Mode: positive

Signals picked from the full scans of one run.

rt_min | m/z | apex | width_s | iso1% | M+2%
1.89 | 241.163 | 5.2e1 | 12 | - | -
1.89 | 152.062 | 4.4e1 | 6 | - | -
1.89 | 328.159 | 2.7e1 | 2 | - | -
1.89 | 539.154 | 1.0e1 | 2 | - | -
1.90 | 290.985 | 2.4e1 | 4 | - | -
1.90 | 221.098 | 2.0e1 | 3 | - | -
1.90 | 278.011 | 1.4e1 | 2 | - | -
1.90 | 306.165 | 9.1e0 | 3 | - | -
1.91 | 141.960 | 3.9e1 | 3 | - | -
1.91 | 142.054 | 2.3e1 | 3 | - | -
1.92 | 219.062 | 1.6e1 | 3 | - | -
1.92 | 128.957 | 1.5e1 | 6 | - | -
1.93 | 176.103 | 1.0e1 | 4 | - | -
1.94 | 170.053 | 3.4e1 | 6 | - | -
1.94 | 449.231 | 1.0e1 | 6 | - | -
1.95 | 205.045 | 2.3e1 | 2 | - | -
1.95 | 165.063 | 2.2e1 | 2 | - | -
1.96 | 133.112 | 5.5e1 | 4 | - | -
2.00 | 130.972 | 1.1e1 | 5 | - | -
2.00 | 141.965 | 5.5e1 | 4 | - | -
2.00 | 229.164 | 4.2e1 | 7 | - | -
2.00 | 155.007 | 1.5e1 | 4 | - | -
2.03 | 780.331 | 4.2e1 | 3 | - | -
2.03 | 258.155 | 2.8e1 | 3 | - | -
2.03 | 102.093 | 1.0e1 | 6 | - | -
2.07 | 435.213 | 1.4e1 | 6 | - | -
2.10 | 102.095 | 1.8e1 | 9 | - | -
2.11 | 130.975 | 1.8e1 | 7 | - | -
2.12 | 158.970 | 4.1e1 | 8 | - | -
2.12 | 113.970 | 3.3e1 | 14 | - | -
2.12 | 317.174 | 9.1e0 | 3 | - | -
2.13 | 251.116 | 2.4e1 | 3 | - | -
2.14 | 241.163 | 2.5e1 | 4 | - | -
2.14 | 306.047 | 1.5e1 | 3 | - | -
2.15 | 143.962 | 1.0e1 | 5 | - | -
2.16 | 113.966 | 2.9e1 | 4 | - | -
2.18 | 307.091 | 1.5e1 | 4 | - | -
2.19 | 130.973 | 2.4e1 | 4 | - | -
2.19 | 464.085 | 1.1e1 | 4 | - | -
2.20 | 568.149 | 5.1e1 | 4 | - | -
2.20 | 481.117 | 3.3e1 | 3 | - | -
2.20 | 203.089 | 2.1e1 | 4 | - | -
2.23 | 269.121 | 3.6e1 | 4 | - | -
2.26 | 155.008 | 2.3e1 | 3 | - | -
2.27 | 351.120 | 5.4e1 | 5 | - | -
2.27 | 151.100 | 1.7e1 | 5 | - | -
2.27 | 127.040 | 9.0e0 | 6 | - | -
2.27 | 160.081 | 4.2e1 | 3 | - | -
2.27 | 335.147 | 3.8e1 | 3 | - | -
2.27 | 239.109 | 2.3e1 | 4 | - | -
2.28 | 160.084 | 3.1e1 | 4 | - | -
2.28 | 209.050 | 2.7e1 | 3 | - | -
2.28 | 253.127 | 1.7e1 | 3 | - | -
2.28 | 356.027 | 1.6e1 | 7 | - | -
2.28 | 130.051 | 1.2e1 | 7 | - | -
2.30 | 538.136 | 5.7e1 | 4 | - | -
2.30 | 540.119 | 1.1e1 | 3 | - | -
2.31 | 109.032 | 1.2e1 | 5 | - | -
2.31 | 201.017 | 1.1e1 | 6 | - | -
2.33 | 388.220 | 3.2e1 | 4 | - | -
2.33 | 389.222 | 2.6e1 | 4 | - | -
2.33 | 276.160 | 1.0e1 | 2 | - | -
2.33 | 111.026 | 9.9e0 | 4 | - | -
2.33 | 286.148 | 4.6e1 | 3 | - | -
2.33 | 120.085 | 1.1e1 | 5 | - | -
2.33 | 268.107 | 1.0e1 | 5 | - | -
2.34 | 112.963 | 8.7e0 | 7 | - | -
2.35 | 334.168 | 1.2e1 | 3 | - | -
2.35 | 116.077 | 9.1e0 | 3 | - | -
2.37 | 130.979 | 1.7e1 | 3 | - | -
2.37 | 275.115 | 1.7e1 | 4 | - | -
2.38 | 158.969 | 3.8e1 | 3 | - | -
2.38 | 128.959 | 2.4e1 | 8 | - | -
2.38 | 102.095 | 2.2e1 | 9 | - | -
2.38 | 186.961 | 1.4e1 | 3 | - | -
2.38 | 271.082 | 2.5e1 | 4 | - | -
2.42 | 162.032 | 1.3e1 | 4 | - | -
2.43 | 305.128 | 4.2e1 | 4 | - | -
2.44 | 321.101 | 4.8e1 | 4 | - | -
2.44 | 155.009 | 2.1e1 | 8 | - | -
2.45 | 169.053 | 2.9e1 | 3 | - | -
2.45 | 138.059 | 1.6e1 | 4 | - | -
2.47 | 158.965 | 3.2e1 | 7 | - | -
2.48 | 215.148 | 2.8e1 | 13 | - | -
2.48 | 130.972 | 2.5e1 | 7 | - | -
2.48 | 114.974 | 1.2e1 | 4 | - | -
2.49 | 418.218 | 9.1e0 | 3 | - | -
2.49 | 452.175 | 4.2e1 | 5 | - | -
2.49 | 116.075 | 3.5e1 | 4 | - | -
2.49 | 318.199 | 1.6e1 | 3 | - | -
2.52 | 219.979 | 4.8e1 | 3 | - | -
2.53 | 189.962 | 2.4e1 | 4 | - | -
2.55 | 534.223 | 3.9e1 | 3 | - | -
2.56 | 107.054 | 2.5e1 | 3 | - | -
2.57 | 745.384 | 4.3e1 | 6 | - | -
2.57 | 188.047 | 2.9e1 | 3 | - | -
2.59 | 158.967 | 4.6e1 | 12 | - | -
2.59 | 102.096 | 2.0e1 | 9 | - | -
2.60 | 311.138 | 5.5e1 | 3 | - | -
2.60 | 338.116 | 5.7e1 | 3 | - | -
2.60 | 374.205 | 1.1e1 | 5 | - | -
2.60 | 111.991 | 8.9e0 | 5 | - | -
2.62 | 295.142 | 2.8e1 | 2 | - | -
2.64 | 155.044 | 3.1e1 | 4 | - | -
2.64 | 137.028 | 1.7e1 | 2 | - | -
2.64 | 309.105 | 1.4e1 | 3 | - | -
2.64 | 125.064 | 1.0e1 | 3 | - | -
2.65 | 385.124 | 3.3e1 | 3 | - | -
2.65 | 422.174 | 3.1e1 | 3 | - | -
2.65 | 390.204 | 2.4e1 | 3 | - | -
2.65 | 169.054 | 1.9e1 | 4 | - | -
2.66 | 155.006 | 2.7e1 | 9 | - | -
2.66 | 171.073 | 2.1e1 | 3 | - | -
2.66 | 186.966 | 1.7e1 | 10 | - | -
2.67 | 113.966 | 4.6e1 | 6 | - | -
2.68 | 433.201 | 1.9e1 | 3 | - | -
2.71 | 233.154 | 2.2e1 | 4 | - | -
2.71 | 319.043 | 1.3e1 | 2 | - | -
2.71 | 130.974 | 2.3e1 | 17 | - | -
2.72 | 111.028 | 1.4e1 | 5 | - | -
2.72 | 272.166 | 1.2e1 | 4 | - | -
2.73 | 173.132 | 2.6e1 | 2 | - | -
2.74 | 516.248 | 2.4e1 | 4 | - | -
2.74 | 201.131 | 2.4e1 | 5 | - | -
2.75 | 279.144 | 5.1e1 | 3 | - | -
2.76 | 158.087 | 2.4e1 | 5 | - | -
2.77 | 333.208 | 1.1e1 | 5 | - | -
2.77 | 382.049 | 1.1e1 | 4 | - | -
2.78 | 242.159 | 3.0e1 | 4 | - | -
2.78 | 309.095 | 1.8e1 | 4 | - | -
2.78 | 157.142 | 9.9e0 | 3 | - | -
2.84 | 259.051 | 4.3e1 | 2 | - | -
2.84 | 186.960 | 1.0e1 | 8 | - | -
2.84 | 333.196 | 9.0e0 | 5 | - | -
2.85 | 220.055 | 1.1e1 | 3 | - | -
2.86 | 159.033 | 4.0e1 | 4 | - | -
2.86 | 132.109 | 3.4e1 | 4 | - | -
2.88 | 189.126 | 4.5e1 | 4 | - | -
2.89 | 128.959 | 3.1e1 | 5 | - | -
2.89 | 111.026 | 1.6e1 | 9 | - | -
2.90 | 158.968 | 4.8e1 | 18 | - | -
2.90 | 379.147 | 1.7e1 | 5 | - | -
2.90 | 232.178 | 1.0e1 | 3 | - | -
2.91 | 179.137 | 2.1e1 | 4 | - | -
2.91 | 488.171 | 1.0e1 | 5 | - | -
2.92 | 363.178 | 3.1e1 | 5 | - | -
2.93 | 476.194 | 4.5e1 | 4 | - | -
2.93 | 185.988 | 1.5e1 | 5 | - | -
2.93 | 107.073 | 1.1e1 | 5 | - | -
2.93 | 336.120 | 1.0e1 | 3 | - | -
2.93 | 314.190 | 3.5e1 | 4 | - | -
2.95 | 388.233 | 1.3e1 | 2 | - | -
2.95 | 333.223 | 9.1e0 | 2 | - | -
2.98 | 128.954 | 2.4e1 | 6 | - | -
2.98 | 359.224 | 1.5e1 | 5 | - | -
2.99 | 235.070 | 1.6e1 | 4 | - | -
2.99 | 113.972 | 4.7e1 | 5 | - | -
2.99 | 130.971 | 2.6e1 | 13 | - | -
3.01 | 111.023 | 1.8e1 | 7 | - | -
3.02 | 146.064 | 2.4e1 | 2 | - | -
3.02 | 114.968 | 9.1e0 | 4 | - | -
3.05 | 757.171 | 9.1e0 | 6 | - | -
3.08 | 130.974 | 2.5e1 | 5 | - | -
3.08 | 198.005 | 1.9e1 | 3 | - | -
3.08 | 182.991 | 1.4e1 | 3 | - | -
3.08 | 151.998 | 1.1e1 | 2 | - | -
3.09 | 139.968 | 8.9e0 | 3 | - | -
3.09 | 483.210 | 1.1e1 | 6 | - | -
3.10 | 111.990 | 9.1e0 | 2 | - | -
3.11 | 379.151 | 3.1e1 | 4 | 32 | -
3.11 | 111.021 | 1.5e1 | 4 | - | -
3.12 | 265.163 | 5.4e1 | 3 | - | -
3.12 | 116.081 | 1.1e1 | 5 | - | -
3.15 | 155.007 | 2.6e1 | 10 | - | -
3.15 | 158.965 | 4.1e1 | 11 | - | -
3.15 | 701.179 | 9.1e0 | 4 | - | -
3.17 | 288.207 | 1.9e1 | 3 | - | -
3.19 | 186.966 | 1.6e1 | 10 | - | -
3.20 | 192.068 | 1.9e1 | 4 | - | -
3.20 | 413.137 | 1.0e1 | 4 | - | -
3.20 | 303.152 | 4.1e1 | 4 | - | -
3.21 | 249.080 | 3.8e1 | 3 | - | -
3.22 | 308.177 | 3.3e1 | 3 | - | -
3.22 | 113.063 | 2.1e1 | 4 | - | -
3.22 | 438.164 | 1.4e1 | 4 | - | -
3.23 | 267.146 | 3.9e1 | 3 | - | -
3.24 | 111.026 | 1.7e1 | 4 | - | -
3.24 | 419.239 | 1.2e1 | 3 | - | -
3.25 | 166.087 | 1.9e1 | 4 | - | -
3.25 | 112.019 | 1.1e1 | 4 | - | -
3.28 | 186.962 | 2.1e1 | 4 | - | -
3.29 | 360.230 | 2.2e1 | 4 | - | -
3.30 | 494.180 | 3.7e1 | 2 | - | -
3.30 | 464.088 | 9.1e0 | 3 | - | -
3.31 | 295.127 | 4.6e1 | 3 | - | -
3.31 | 946.251 | 2.5e1 | 4 | - | -
3.31 | 188.076 | 1.6e1 | 4 | - | -
3.31 | 175.115 | 9.1e0 | 5 | - | -
3.31 | 513.074 | 2.7e1 | 2 | - | -
3.31 | 436.154 | 2.3e1 | 4 | - | -
